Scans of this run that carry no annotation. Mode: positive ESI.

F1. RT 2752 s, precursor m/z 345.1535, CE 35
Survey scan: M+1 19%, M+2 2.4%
**s [over 30%]** 329.0683 / 311.1450 / 293.0449 / 202.8961 / 185.0819
**m [10 to 30%]** 126.9778
**w [up to 10%]** 280.9529 / 280.0993 / 275.2329 / 274.0658

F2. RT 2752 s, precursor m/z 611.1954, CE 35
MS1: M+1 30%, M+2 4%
**s [over 30%]** 592.8969 / 465.0320 / 449.1378 / 447.1353 / 431.2757
**m [10 to 30%]** 575.3997 / 574.6282 / 567.3207 / 489.1233 / 303.1194

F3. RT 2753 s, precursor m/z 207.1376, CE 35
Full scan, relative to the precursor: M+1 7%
**s [over 30%]** 189.0387 / 148.9921
**m [10 to 30%]** 179.0268 / 165.0226 / 161.0586 / 151.0720 / 147.0415
**w [up to 10%]** 171.1055 / 137.0219 / 123.0310

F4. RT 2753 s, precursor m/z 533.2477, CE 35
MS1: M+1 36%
**s [over 30%]** 515.2613
**m [10 to 30%]** 497.3000 / 479.3020 / 371.2660
**w [up to 10%]** 498.4730 / 460.2551 / 443.1234 / 413.1055

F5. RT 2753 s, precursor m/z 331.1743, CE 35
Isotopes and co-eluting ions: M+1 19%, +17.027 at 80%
**s [over 30%]** 313.1163 / 168.9110
**m [10 to 30%]** 314.0237 / 295.0227 / 186.9796 / 150.9586
**w [up to 10%]** 283.1913 / 277.2047 / 241.0774 / 127.0422

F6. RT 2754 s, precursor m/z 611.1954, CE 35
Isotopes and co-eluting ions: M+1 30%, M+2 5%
**s [over 30%]** 593.2714 / 592.5006 / 574.9316 / 557.1373 / 465.2042 / 449.3112 / 448.6507 / 447.1494 / 431.2346 / 303.0864

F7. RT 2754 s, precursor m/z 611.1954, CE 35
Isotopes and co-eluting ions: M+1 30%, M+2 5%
**s [over 30%]** 593.9828 / 576.0576 / 450.0013 / 447.9374
**m [10 to 30%]** 594.6921 / 558.4035 / 466.1085 / 449.1763 / 395.3798 / 303.2073

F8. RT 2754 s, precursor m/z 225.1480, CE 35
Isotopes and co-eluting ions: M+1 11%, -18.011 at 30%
**s [over 30%]** 216.8216 / 208.0384 / 198.2554 / 182.0328 / 108.0921
**m [10 to 30%]** 209.1910 / 195.9802 / 184.9935 / 184.0020 / 113.9074

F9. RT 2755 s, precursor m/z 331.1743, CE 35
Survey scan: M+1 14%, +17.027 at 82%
**s [over 30%]** 313.0937 / 169.0344
**m [10 to 30%]** 303.2209 / 277.0025 / 259.1854 / 252.8475 / 186.9605 / 151.1119 / 127.0807 / 109.1312

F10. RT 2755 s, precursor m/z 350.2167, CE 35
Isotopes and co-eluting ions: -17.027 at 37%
**s [over 30%]** 332.9119 / 332.2359 / 170.8546
**m [10 to 30%]** 315.1012 / 314.2929 / 300.8592 / 294.2956 / 207.0176 / 152.8974
**w [up to 10%]** 262.2738

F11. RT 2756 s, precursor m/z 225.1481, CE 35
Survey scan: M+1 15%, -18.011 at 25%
**s [over 30%]** 207.0477
**m [10 to 30%]** 107.0169
**w [up to 10%]** 197.0954 / 189.0848 / 181.1758 / 179.0529 / 165.1236 / 162.9279 / 151.0569 / 101.0282

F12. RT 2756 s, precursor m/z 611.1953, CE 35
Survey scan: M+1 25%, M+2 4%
**s [over 30%]** 594.3654 / 593.4499 / 575.2571 / 466.0074 / 450.2858 / 448.4247 / 303.1517
**m [10 to 30%]** 464.9456 / 449.4564 / 432.1401

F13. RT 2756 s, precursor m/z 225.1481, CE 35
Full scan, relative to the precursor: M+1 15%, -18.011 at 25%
**s [over 30%]** 208.1668
**m [10 to 30%]** 209.2170 / 184.8908 / 144.1471
**w [up to 10%]** 217.0583 / 190.1265 / 181.9327 / 146.9373 / 124.0184 / 123.1501

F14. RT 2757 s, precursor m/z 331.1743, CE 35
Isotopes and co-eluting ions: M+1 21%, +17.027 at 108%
**s [over 30%]** 313.2204 / 168.9841
**m [10 to 30%]** 295.1595 / 187.1785 / 151.0425 / 133.1375 / 123.0745
**w [up to 10%]** 314.2748 / 259.1115 / 253.0656

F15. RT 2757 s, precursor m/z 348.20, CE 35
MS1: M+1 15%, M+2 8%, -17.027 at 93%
**s [over 30%]** 330.9440 / 330.1389 / 312.1967 / 294.0654
**m [10 to 30%]** 203.8992 / 202.8942 / 186.0685 / 184.9829
**w [up to 10%]** 313.2155 / 127.0677

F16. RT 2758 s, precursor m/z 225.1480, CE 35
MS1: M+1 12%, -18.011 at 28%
**s [over 30%]** 207.1479
**w [up to 10%]** 188.9926 / 184.0510 / 180.9920 / 179.0525 / 165.0676 / 163.1698 / 136.9048 / 135.0703 / 107.0485

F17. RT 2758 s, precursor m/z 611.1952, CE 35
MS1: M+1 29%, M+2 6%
**s [over 30%]** 594.2647 / 593.3637 / 575.2443 / 558.4329 / 466.1435 / 450.2164 / 449.2319 / 448.1154
**m [10 to 30%]** 447.0685 / 303.2169

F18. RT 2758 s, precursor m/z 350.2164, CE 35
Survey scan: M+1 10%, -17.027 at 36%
**s [over 30%]** 333.0240 / 170.8778
**m [10 to 30%]** 332.2278 / 331.3775 / 315.2333 / 297.2382 / 187.9934 / 126.8358 / 123.1456
**w [up to 10%]** 300.9386

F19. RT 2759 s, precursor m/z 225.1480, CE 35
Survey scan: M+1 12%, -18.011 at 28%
**s [over 30%]** 208.1664 / 184.8699
**m [10 to 30%]** 198.0342 / 197.1610 / 180.1529
**w [up to 10%]** 182.1771 / 164.1246 / 136.9796 / 134.8896 / 107.9704

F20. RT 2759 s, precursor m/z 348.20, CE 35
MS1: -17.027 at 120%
**s [over 30%]** 331.0184 / 330.2534 / 294.0980 / 203.9202
**m [10 to 30%]** 312.2844 / 202.9772 / 186.1345 / 185.0263
**w [up to 10%]** 281.7058 / 126.8673

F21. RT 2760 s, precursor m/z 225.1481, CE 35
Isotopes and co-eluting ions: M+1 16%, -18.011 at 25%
**s [over 30%]** 207.1569
**m [10 to 30%]** 181.1167
**w [up to 10%]** 197.0979 / 189.0651 / 178.9434 / 165.0282 / 161.1072 / 150.9873 / 147.0495 / 107.0196

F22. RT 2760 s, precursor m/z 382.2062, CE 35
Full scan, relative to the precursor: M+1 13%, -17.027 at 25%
**s [over 30%]** 347.2281
**m [10 to 30%]** 365.0264 / 311.1781
**w [up to 10%]** 364.2329

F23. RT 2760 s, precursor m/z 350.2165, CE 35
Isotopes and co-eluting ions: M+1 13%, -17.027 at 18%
**s [over 30%]** 333.0892 / 332.4020 / 331.7198
**m [10 to 30%]** 207.0143 / 170.9523 / 153.0511
**w [up to 10%]** 340.9493 / 306.3320 / 290.2286 / 224.0454

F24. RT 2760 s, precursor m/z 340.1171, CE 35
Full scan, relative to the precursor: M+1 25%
**s [over 30%]** 322.0948 / 238.0165
**m [10 to 30%]** 296.1901 / 294.1382 / 278.1335
**w [up to 10%]** 280.1733

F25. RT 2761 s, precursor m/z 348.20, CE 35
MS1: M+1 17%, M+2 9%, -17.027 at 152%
**s [over 30%]** 330.9394 / 330.1151 / 294.1151
**m [10 to 30%]** 312.0623 / 203.9987 / 202.8750 / 186.1166 / 185.0975
**w [up to 10%]** 339.0389 / 126.9948

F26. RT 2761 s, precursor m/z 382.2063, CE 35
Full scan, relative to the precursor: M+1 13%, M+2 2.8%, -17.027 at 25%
**s [over 30%]** 347.0589
**m [10 to 30%]** 365.0592 / 311.2715
**w [up to 10%]** 364.0840 / 363.1519 / 292.1786

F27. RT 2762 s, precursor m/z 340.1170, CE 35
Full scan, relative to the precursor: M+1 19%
**s [over 30%]** 322.0537 / 238.0979
**m [10 to 30%]** 294.2167 / 278.1236
**w [up to 10%]** 296.1909 / 280.2017

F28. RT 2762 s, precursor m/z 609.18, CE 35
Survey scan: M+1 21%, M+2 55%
**s [over 30%]** 463.1464
**w [up to 10%]** 301.2042

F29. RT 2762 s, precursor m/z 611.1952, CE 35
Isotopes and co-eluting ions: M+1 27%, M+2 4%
**s [over 30%]** 603.9276 / 595.0494 / 533.9991 / 499.0781 / 467.4729 / 466.8383 / 451.0419 / 449.0280 / 441.1891 / 303.9662

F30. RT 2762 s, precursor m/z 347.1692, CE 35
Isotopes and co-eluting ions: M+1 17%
**s [over 30%]** 331.1673 / 330.3612 / 312.2018 / 294.0357 / 203.9242 / 186.0294
**m [10 to 30%]** 202.8526 / 185.0719
**w [up to 10%]** 281.7301 / 127.0756

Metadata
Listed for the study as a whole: food metagenome, blank sample
Mass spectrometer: LTQ-FT (Thermo Fisher Scientific)
Run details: organism: food metagenome; food: Honey
Title: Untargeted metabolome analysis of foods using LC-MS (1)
